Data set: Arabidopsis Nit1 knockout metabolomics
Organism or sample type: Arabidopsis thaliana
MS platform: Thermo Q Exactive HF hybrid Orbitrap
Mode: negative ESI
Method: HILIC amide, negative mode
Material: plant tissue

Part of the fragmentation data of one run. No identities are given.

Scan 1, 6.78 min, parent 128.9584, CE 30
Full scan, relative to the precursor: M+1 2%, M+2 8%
52.8173 / 921 | 54.6861 / 890 | 58.9512 / 856 | 77.4211 / 999 | 77.4919 / 855 |
101.6627 / 919 | 125.4576 / 927

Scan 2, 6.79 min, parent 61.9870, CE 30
61.9870 / 999

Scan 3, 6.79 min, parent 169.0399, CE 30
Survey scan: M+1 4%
74.9013 / 9 | 169.0400 / 999

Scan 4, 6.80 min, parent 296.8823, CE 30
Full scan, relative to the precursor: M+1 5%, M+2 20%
128.9585 / 999

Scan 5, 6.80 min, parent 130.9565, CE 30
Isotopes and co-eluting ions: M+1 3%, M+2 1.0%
60.4422 / 918 | 63.7619 / 905 | 78.9135 / 925 | 115.8414 / 905 | 127.1378 / 999

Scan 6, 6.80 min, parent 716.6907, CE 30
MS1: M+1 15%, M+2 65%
128.9585 / 999 | 212.9207 / 65 | 296.8822 / 199

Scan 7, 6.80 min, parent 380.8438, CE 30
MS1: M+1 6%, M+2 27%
128.9585 / 999

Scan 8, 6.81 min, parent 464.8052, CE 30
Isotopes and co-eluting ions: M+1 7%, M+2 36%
128.9585 / 999

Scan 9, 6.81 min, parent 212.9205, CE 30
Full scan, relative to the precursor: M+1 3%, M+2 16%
128.9585 / 999

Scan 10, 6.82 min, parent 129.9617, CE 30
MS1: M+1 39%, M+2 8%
56.9642 / 999 | 93.3124 / 937 | 119.8097 / 951

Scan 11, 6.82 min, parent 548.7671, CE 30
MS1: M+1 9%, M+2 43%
128.9585 / 999 | 212.9210 / 58 | 296.8820 / 70

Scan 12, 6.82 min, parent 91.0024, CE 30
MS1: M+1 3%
88.1755 / 999

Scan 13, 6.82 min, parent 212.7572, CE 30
128.9585 / 999

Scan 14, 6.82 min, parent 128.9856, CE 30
50.5890 / 904 | 106.7626 / 969 | 117.0629 / 999

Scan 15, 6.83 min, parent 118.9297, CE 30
68.7746 / 982 | 107.0360 / 999

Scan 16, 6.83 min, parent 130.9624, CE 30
50.6512 / 999 | 62.6309 / 819 | 76.3185 / 736 | 78.9719 / 963 | 83.0753 / 880

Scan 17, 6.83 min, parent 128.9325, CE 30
61.0028 / 814 | 64.6518 / 895 | 64.9877 / 791 | 117.7383 / 942 | 118.6273 / 999

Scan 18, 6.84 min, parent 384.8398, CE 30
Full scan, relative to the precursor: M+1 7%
128.9584 / 999 | 130.9561 / 822 | 252.6896 / 64 | 277.3328 / 62

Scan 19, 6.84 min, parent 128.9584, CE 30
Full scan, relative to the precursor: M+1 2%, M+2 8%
55.9385 / 793 | 59.7576 / 897 | 61.2094 / 814 | 69.4569 / 999 | 88.6443 / 873 |
89.9572 / 967

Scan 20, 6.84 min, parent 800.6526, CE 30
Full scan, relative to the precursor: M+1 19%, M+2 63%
128.9585 / 999 | 212.9204 / 83 | 296.8827 / 282 | 380.8435 / 83

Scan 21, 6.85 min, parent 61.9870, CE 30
61.9870 / 999

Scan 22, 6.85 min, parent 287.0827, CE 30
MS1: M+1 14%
118.9299 / 30 | 131.9104 / 19 | 272.0588 / 152 | 287.0829 / 999

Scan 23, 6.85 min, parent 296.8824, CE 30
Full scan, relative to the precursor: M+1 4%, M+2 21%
128.9585 / 999

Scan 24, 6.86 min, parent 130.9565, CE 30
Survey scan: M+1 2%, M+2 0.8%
58.4723 / 917 | 67.4186 / 999

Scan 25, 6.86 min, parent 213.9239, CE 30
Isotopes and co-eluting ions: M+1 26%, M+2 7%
128.9587 / 541 | 129.9615 / 999 | 130.0865 / 683 | 184.1828 / 138

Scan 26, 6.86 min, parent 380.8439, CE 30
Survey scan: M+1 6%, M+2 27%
128.9585 / 999

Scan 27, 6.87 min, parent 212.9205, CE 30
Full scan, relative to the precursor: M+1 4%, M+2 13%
128.9585 / 999

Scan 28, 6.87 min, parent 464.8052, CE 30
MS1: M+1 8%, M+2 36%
128.9585 / 999

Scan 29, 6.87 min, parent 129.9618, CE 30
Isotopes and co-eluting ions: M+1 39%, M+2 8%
50.4751 / 833 | 70.3863 / 999

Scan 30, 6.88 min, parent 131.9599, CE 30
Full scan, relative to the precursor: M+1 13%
54.2768 / 805 | 62.7256 / 779 | 67.7892 / 771 | 69.4005 / 851 | 71.7297 / 856 |
77.5144 / 999 | 82.2963 / 898 | 117.5491 / 856

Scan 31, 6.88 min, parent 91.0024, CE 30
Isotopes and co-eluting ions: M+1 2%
55.1901 / 894 | 62.7608 / 798 | 67.7696 / 999

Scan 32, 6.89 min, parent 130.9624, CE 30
56.7500 / 892 | 57.0436 / 703 | 90.0966 / 788 | 114.0308 / 999

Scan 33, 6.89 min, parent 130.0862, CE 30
52.6269 / 28 | 78.6297 / 31 | 115.6515 / 34 | 130.0864 / 999

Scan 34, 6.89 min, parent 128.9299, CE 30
52.5791 / 869 | 71.3224 / 896 | 74.9104 / 999 | 89.5625 / 810 | 91.1833 / 779 |
93.1887 / 844 | 101.7370 / 876

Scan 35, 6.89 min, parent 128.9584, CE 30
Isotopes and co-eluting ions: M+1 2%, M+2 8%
58.8628 / 973 | 60.5763 / 989 | 61.5386 / 999 | 78.7623 / 898 | 88.3634 / 925

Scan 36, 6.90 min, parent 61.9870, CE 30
61.9870 / 999

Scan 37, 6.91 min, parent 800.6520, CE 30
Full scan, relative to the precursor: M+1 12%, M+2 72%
128.9585 / 999 | 212.9207 / 85 | 296.8824 / 245 | 380.8437 / 84

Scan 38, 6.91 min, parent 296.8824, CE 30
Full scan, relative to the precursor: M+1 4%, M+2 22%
128.9585 / 999

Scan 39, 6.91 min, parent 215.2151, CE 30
128.9585 / 999 | 130.9560 / 834 | 177.1433 / 41

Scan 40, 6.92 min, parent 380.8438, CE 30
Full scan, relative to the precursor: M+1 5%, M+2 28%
128.9585 / 999

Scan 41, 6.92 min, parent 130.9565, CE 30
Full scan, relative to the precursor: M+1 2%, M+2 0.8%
73.4119 / 999 | 85.4983 / 903 | 95.2876 / 941 | 113.4362 / 896 | 124.3074 / 934

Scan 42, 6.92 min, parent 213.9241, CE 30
66.9647 / 93 | 92.1170 / 66 | 128.9592 / 137 | 129.9620 / 399 | 130.0866 / 999 |
179.9479 / 75

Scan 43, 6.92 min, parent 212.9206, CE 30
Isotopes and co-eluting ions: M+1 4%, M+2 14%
128.9585 / 999

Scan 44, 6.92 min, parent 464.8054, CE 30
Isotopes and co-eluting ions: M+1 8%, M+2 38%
128.9585 / 999

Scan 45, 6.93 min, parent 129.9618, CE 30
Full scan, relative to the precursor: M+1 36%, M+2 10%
56.2877 / 881 | 86.6070 / 994 | 120.5798 / 999

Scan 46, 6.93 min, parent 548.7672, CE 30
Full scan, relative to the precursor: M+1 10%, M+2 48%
128.9585 / 999 | 212.9205 / 60 | 296.8822 / 77

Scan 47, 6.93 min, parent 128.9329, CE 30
84.3305 / 896 | 105.5445 / 999 | 118.0631 / 915 | 125.3056 / 923

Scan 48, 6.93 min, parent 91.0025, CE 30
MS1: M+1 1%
55.6227 / 733 | 59.9613 / 639 | 65.7485 / 736 | 73.1734 / 999

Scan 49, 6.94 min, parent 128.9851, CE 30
50.0741 / 999 | 60.5261 / 761 | 76.0401 / 839

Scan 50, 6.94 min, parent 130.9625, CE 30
60.1106 / 888 | 63.7948 / 999

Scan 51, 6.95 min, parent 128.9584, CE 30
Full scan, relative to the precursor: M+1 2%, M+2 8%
53.7659 / 859 | 89.4472 / 849 | 96.9933 / 999 | 107.0070 / 822

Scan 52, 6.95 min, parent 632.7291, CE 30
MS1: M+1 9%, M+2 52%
128.9585 / 999 | 212.9207 / 66 | 296.8820 / 128

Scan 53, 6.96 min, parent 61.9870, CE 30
61.9870 / 999

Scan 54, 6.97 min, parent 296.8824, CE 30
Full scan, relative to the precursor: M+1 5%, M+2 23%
128.9585 / 999 | 215.2165 / 50

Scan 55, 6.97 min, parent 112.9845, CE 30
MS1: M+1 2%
52.5692 / 817 | 55.2773 / 839 | 71.4529 / 999 | 93.2728 / 916

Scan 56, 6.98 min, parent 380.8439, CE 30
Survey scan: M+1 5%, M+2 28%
128.9585 / 999

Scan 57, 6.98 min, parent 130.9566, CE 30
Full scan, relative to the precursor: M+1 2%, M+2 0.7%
66.5867 / 999 | 111.4342 / 916

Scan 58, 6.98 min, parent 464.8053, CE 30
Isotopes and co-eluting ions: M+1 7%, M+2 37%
128.9585 / 999 | 212.7695 / 94 | 212.9207 / 48

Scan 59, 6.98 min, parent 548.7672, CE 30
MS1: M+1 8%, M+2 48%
128.9585 / 999 | 212.9213 / 65 | 296.8836 / 90

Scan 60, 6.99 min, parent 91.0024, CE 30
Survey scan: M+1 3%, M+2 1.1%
55.4202 / 898 | 87.5141 / 999

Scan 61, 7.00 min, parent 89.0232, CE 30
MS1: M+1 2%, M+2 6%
55.9701 / 197 | 89.0233 / 999

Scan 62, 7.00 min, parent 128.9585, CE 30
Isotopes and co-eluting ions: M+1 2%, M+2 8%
61.5182 / 985 | 64.1220 / 915 | 71.3043 / 976 | 77.9202 / 999 | 125.5745 / 863

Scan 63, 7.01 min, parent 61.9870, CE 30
61.9870 / 999

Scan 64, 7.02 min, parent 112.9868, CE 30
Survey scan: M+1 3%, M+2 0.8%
57.7826 / 455 | 68.9946 / 553 | 70.4757 / 516 | 85.0284 / 999

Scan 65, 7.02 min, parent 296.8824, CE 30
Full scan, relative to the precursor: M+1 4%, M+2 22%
128.9586 / 999

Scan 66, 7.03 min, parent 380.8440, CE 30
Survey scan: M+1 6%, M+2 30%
128.9585 / 999

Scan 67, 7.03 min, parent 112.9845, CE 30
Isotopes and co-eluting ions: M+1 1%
85.0285 / 999 | 87.6184 / 503 | 109.2433 / 621

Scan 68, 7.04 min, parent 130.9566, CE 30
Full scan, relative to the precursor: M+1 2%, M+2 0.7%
53.6321 / 999 | 94.7199 / 826 | 125.8193 / 726

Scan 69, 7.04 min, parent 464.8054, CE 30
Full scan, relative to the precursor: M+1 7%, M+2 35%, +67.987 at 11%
128.9586 / 999

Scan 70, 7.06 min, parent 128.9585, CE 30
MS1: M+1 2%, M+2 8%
52.6016 / 804 | 53.1451 / 999 | 57.0333 / 843 | 60.0651 / 766 | 63.7484 / 859 |
69.5652 / 987 | 83.7863 / 987 | 90.1461 / 756

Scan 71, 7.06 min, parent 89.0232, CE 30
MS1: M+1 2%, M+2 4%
59.0125 / 847 | 71.0126 / 225 | 83.6302 / 188 | 89.0232 / 999

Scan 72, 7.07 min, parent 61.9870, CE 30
61.9871 / 999

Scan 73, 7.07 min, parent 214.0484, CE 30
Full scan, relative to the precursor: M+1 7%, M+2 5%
130.0863 / 999

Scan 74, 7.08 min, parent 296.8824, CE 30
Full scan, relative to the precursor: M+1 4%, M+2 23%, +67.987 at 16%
128.9585 / 999 | 196.0281 / 161
